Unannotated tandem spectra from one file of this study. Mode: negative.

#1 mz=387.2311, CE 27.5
# strong (above 50% of base peak)
59.0137
# medium (10-50%)
61.9883 253.9486 346.1106

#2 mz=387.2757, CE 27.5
# strong (above 50% of base peak)
59.0139

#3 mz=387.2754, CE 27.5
# strong (above 50% of base peak)
59.0138

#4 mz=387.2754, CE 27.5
# strong (above 50% of base peak)
59.0139

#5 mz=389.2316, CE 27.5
# strong (above 50% of base peak)
307.2281
# medium (10-50%)
59.0138 389.2310

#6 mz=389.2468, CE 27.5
# strong (above 50% of base peak)
59.0139
# medium (10-50%)
61.9884 271.2281
# weak (below 10%)
61.9417 89.0235 108.9369 175.0646 225.2209 287.1933

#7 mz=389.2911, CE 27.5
# strong (above 50% of base peak)
59.0138

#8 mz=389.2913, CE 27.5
# strong (above 50% of base peak)
59.0138

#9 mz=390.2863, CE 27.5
# strong (above 50% of base peak)
61.9883
# weak (below 10%)
354.3087

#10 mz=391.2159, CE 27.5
# strong (above 50% of base peak)
295.2278
# medium (10-50%)
59.0139 195.1390 277.2173
# weak (below 10%)
78.9590 255.2339 296.2307

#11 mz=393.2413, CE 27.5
# strong (above 50% of base peak)
77.9782 102.9720 219.9810 221.2243

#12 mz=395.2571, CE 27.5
# strong (above 50% of base peak)
51.0436 59.0137 61.8911 84.9473 101.0266 123.9619

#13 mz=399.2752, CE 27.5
# strong (above 50% of base peak)
52.4449 55.7358 59.0137 61.5850 110.2839 123.7617 163.1156 193.6684 341.4866

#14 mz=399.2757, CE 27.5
# strong (above 50% of base peak)
59.0139

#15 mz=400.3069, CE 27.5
# strong (above 50% of base peak)
59.0137 61.9882 71.0135 89.0243 341.1078
# medium (10-50%)
92.1248

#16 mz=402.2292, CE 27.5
# strong (above 50% of base peak)
61.9884
# weak (below 10%)
163.1128 339.2331

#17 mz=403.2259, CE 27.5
# strong (above 50% of base peak)
61.9882
# medium (10-50%)
59.0137 116.9290 134.8983 154.8099 302.1480 347.2615

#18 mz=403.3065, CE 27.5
# strong (above 50% of base peak)
61.9882
# medium (10-50%)
59.0138 74.0205 91.0776 116.9551 139.0762 287.3593

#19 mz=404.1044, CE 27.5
# strong (above 50% of base peak)
61.9883

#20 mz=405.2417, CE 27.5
# strong (above 50% of base peak)
59.0138 61.9884 87.0088
# medium (10-50%)
62.9506 132.0070 134.8971 244.9682

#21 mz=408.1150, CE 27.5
# strong (above 50% of base peak)
61.9884

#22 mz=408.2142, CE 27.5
# strong (above 50% of base peak)
138.0560
# medium (10-50%)
123.0325

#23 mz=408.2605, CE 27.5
# strong (above 50% of base peak)
61.9883

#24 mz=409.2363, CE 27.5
# strong (above 50% of base peak)
59.0139 144.1716 291.7988 312.2885 348.1714
# medium (10-50%)
56.8969

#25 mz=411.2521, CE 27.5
# strong (above 50% of base peak)
59.0139 411.2528
# medium (10-50%)
97.0712 117.8534 177.8810

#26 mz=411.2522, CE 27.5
# strong (above 50% of base peak)
59.0137 411.2516
# medium (10-50%)
61.9882 134.0376 243.0880
# weak (below 10%)
50.0377 70.0048

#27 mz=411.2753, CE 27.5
# strong (above 50% of base peak)
59.0138

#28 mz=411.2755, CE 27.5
# strong (above 50% of base peak)
59.0139

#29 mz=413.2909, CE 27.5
# strong (above 50% of base peak)
59.0139

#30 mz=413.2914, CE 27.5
# strong (above 50% of base peak)
59.0139

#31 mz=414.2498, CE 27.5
# strong (above 50% of base peak)
59.0138 61.9883
# medium (10-50%)
60.0172 61.0181

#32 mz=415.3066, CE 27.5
# strong (above 50% of base peak)
59.0138

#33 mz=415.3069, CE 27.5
# strong (above 50% of base peak)
59.0138

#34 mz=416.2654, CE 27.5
# strong (above 50% of base peak)
59.0139 61.9883
# weak (below 10%)
60.0172 61.0181

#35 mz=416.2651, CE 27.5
# strong (above 50% of base peak)
61.9883
# medium (10-50%)
59.0138
# weak (below 10%)
60.0172 61.0181

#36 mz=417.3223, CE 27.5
# strong (above 50% of base peak)
59.0138

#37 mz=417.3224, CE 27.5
# strong (above 50% of base peak)
59.0139

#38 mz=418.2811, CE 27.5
# strong (above 50% of base peak)
59.0139 61.9883
# medium (10-50%)
60.0172 61.0181

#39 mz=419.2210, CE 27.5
# strong (above 50% of base peak)
59.0138
# medium (10-50%)
61.9883
# weak (below 10%)
60.0336 92.1176 109.0222 359.2815

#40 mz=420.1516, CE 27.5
# strong (above 50% of base peak)
61.9883

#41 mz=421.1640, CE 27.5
# strong (above 50% of base peak)
61.9883 421.1635
# medium (10-50%)
59.0137
# weak (below 10%)
57.0344 71.0139 78.9587 85.1139 96.9601 330.2123 407.1393

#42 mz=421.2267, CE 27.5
# strong (above 50% of base peak)
80.9651
# medium (10-50%)
421.2274

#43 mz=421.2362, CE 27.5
# strong (above 50% of base peak)
163.1128
# medium (10-50%)
339.2329
# weak (below 10%)
164.1160

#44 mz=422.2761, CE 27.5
# strong (above 50% of base peak)
61.9883
# weak (below 10%)
59.0138

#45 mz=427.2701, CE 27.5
# strong (above 50% of base peak)
59.0138

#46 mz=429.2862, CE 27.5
# strong (above 50% of base peak)
59.0138

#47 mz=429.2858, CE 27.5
# strong (above 50% of base peak)
59.0140

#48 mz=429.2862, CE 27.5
# strong (above 50% of base peak)
75.0087

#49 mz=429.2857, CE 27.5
# strong (above 50% of base peak)
75.0087

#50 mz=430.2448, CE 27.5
# strong (above 50% of base peak)
61.9883
# weak (below 10%)
59.0138 116.9284

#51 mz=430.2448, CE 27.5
# strong (above 50% of base peak)
61.9883

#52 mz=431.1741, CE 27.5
# strong (above 50% of base peak)
116.9285
# medium (10-50%)
99.9258
# weak (below 10%)
61.9883

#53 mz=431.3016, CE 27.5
# strong (above 50% of base peak)
59.0139

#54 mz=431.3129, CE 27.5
# strong (above 50% of base peak)
61.9883

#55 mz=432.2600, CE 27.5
# strong (above 50% of base peak)
61.9883
# weak (below 10%)
59.0138 78.9590 152.9959

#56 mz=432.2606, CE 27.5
# strong (above 50% of base peak)
61.9883
# weak (below 10%)
152.9957

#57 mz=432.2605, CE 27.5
# strong (above 50% of base peak)
61.9883
# weak (below 10%)
78.9590 152.9959

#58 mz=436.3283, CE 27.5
# strong (above 50% of base peak)
59.0139
# weak (below 10%)
61.9882

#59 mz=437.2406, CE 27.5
# strong (above 50% of base peak)
61.9883

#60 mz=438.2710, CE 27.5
# strong (above 50% of base peak)
61.9883
# weak (below 10%)
59.0139 116.9285

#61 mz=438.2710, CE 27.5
# strong (above 50% of base peak)
61.9883

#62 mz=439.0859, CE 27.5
# strong (above 50% of base peak)
96.9695
# medium (10-50%)
78.9590 96.9603

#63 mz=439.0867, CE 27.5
# strong (above 50% of base peak)
96.9695
# medium (10-50%)
78.9590 96.9604

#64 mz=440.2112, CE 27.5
# strong (above 50% of base peak)
116.9285
# medium (10-50%)
99.9256

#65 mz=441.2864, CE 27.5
# strong (above 50% of base peak)
59.0140

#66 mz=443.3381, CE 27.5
# strong (above 50% of base peak)
59.0138

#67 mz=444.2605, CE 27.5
# strong (above 50% of base peak)
61.9883

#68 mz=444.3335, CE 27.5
# strong (above 50% of base peak)
61.9883

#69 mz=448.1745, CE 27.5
# strong (above 50% of base peak)
61.9884

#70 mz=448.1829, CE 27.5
# strong (above 50% of base peak)
61.9883

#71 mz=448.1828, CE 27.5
# strong (above 50% of base peak)
61.9883
# weak (below 10%)
59.0138

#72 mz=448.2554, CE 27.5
# strong (above 50% of base peak)
61.9883

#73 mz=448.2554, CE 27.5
# strong (above 50% of base peak)
61.9883

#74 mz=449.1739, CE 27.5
# strong (above 50% of base peak)
61.9881
# medium (10-50%)
59.0138 60.9634 133.9440

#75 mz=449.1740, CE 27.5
# strong (above 50% of base peak)
59.0138 315.2536
# medium (10-50%)
61.9882 78.9592 96.9598 201.7610 298.1584 439.9878

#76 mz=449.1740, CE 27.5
# strong (above 50% of base peak)
116.9284
# medium (10-50%)
53.9685 59.0138 61.9886 78.9186 78.9589 208.2052 214.8740 264.1187 390.0676

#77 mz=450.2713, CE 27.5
# strong (above 50% of base peak)
61.9883

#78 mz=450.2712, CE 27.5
# strong (above 50% of base peak)
61.9883

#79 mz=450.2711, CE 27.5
# strong (above 50% of base peak)
61.9883

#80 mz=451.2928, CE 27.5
# strong (above 50% of base peak)
225.2226 271.2281
# medium (10-50%)
283.2645
# weak (below 10%)
223.2071

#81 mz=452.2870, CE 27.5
# strong (above 50% of base peak)
61.9883
# weak (below 10%)
78.9588 227.2019

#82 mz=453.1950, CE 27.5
# strong (above 50% of base peak)
115.9207
# weak (below 10%)
99.9258 100.9336 116.9285 172.9546 453.1958

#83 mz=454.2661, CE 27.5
# strong (above 50% of base peak)
61.9883
# weak (below 10%)
116.9284

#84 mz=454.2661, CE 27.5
# strong (above 50% of base peak)
61.9883
# weak (below 10%)
116.9285

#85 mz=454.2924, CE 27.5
# strong (above 50% of base peak)
61.9883

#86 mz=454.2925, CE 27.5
# strong (above 50% of base peak)
61.9883

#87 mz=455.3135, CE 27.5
# strong (above 50% of base peak)
61.9884

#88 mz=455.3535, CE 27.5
# strong (above 50% of base peak)
455.3539
# weak (below 10%)
59.0138 61.9883 64.0208 99.9256 116.9285 410.3232

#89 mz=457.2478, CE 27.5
# strong (above 50% of base peak)
96.9600

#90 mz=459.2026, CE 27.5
# strong (above 50% of base peak)
59.0137 116.9282
# medium (10-50%)
61.9882 145.0618

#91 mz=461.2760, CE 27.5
# strong (above 50% of base peak)
75.0088
# weak (below 10%)
59.0139

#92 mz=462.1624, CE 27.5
# strong (above 50% of base peak)
61.9883
# weak (below 10%)
59.0138 116.9282

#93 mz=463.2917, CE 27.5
# strong (above 50% of base peak)
75.0088

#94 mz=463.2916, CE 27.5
# strong (above 50% of base peak)
75.0087
# weak (below 10%)
59.0139

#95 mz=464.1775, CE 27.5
# strong (above 50% of base peak)
61.9884

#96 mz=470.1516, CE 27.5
# strong (above 50% of base peak)
128.0352

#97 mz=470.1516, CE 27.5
# strong (above 50% of base peak)
128.0352

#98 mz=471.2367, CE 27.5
# strong (above 50% of base peak)
82.9541

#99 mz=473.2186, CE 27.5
# strong (above 50% of base peak)
59.0139
# weak (below 10%)
84.9512

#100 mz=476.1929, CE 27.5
# strong (above 50% of base peak)
61.9883
# weak (below 10%)
59.0138

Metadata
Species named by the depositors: Triticum aestivum
Instrument: Q Exactive
Dataset: Reference metabolome of Triticum aestivum, several tissues, redundant spectra removed
